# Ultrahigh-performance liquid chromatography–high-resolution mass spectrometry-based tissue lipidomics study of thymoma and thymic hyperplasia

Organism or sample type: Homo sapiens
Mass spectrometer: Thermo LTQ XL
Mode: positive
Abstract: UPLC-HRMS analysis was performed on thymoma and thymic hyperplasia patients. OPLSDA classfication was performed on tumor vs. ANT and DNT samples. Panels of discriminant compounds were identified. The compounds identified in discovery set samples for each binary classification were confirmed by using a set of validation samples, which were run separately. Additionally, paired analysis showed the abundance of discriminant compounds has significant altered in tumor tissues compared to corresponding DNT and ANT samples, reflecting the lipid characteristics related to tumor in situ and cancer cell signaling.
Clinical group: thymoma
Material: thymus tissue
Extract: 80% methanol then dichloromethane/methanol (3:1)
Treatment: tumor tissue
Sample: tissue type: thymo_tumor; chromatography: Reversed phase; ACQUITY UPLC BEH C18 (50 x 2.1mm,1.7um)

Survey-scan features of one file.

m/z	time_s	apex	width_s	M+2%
117.138	8	8.4e4	8	-
104.070	13	4.3e4	9	-
174.160	14	9.2e4	15	-
177.033	14	7.4e4	6	-
117.138	16	8.0e4	13	-
145.169	16	6.9e4	9	-
132.101	17	1.3e5	5	-
177.033	19	6.9e4	10	-
121.122	19	5.5e4	9	-
123.055	20	5.3e4	16	-
429.404	22	8.1e4	25	-
121.122	26	7.2e4	7	-
384.346	26	5.6e4	15	-
735.496	30	6.9e4	7	-
613.399	30	6.4e4	4	-
591.371	30	2.6e4	5	-
591.359	30	2.4e4	6	-
591.493	30	2.1e4	6	-
591.340	30	2.0e4	6	-
182.081	31	6.8e4	8	-
885.486	31	6.4e4	4	-
694.518	31	3.9e4	4	-
216.063	31	3.7e4	11	-
273.493	31	3.7e4	8	-
771.494	31	2.9e4	4	-
589.412	31	2.6e4	5	-
147.857	31	2.4e4	7	-
308.995	31	2.1e4	4	-
160.133	31	1.3e5	6	-
196.837	31	6.6e4	5	-
787.467	31	5.6e4	6	-
198.717	31	4.8e4	11	-
589.402	31	4.5e4	7	-
575.423	31	4.3e4	7	-
317.240	31	4.1e4	4	-
291.070	31	4.0e4	4	-
229.154	31	3.6e4	7	-
321.934	31	3.3e4	4	-
794.857	31	3.1e4	11	-
284.098	31	2.7e4	6	-
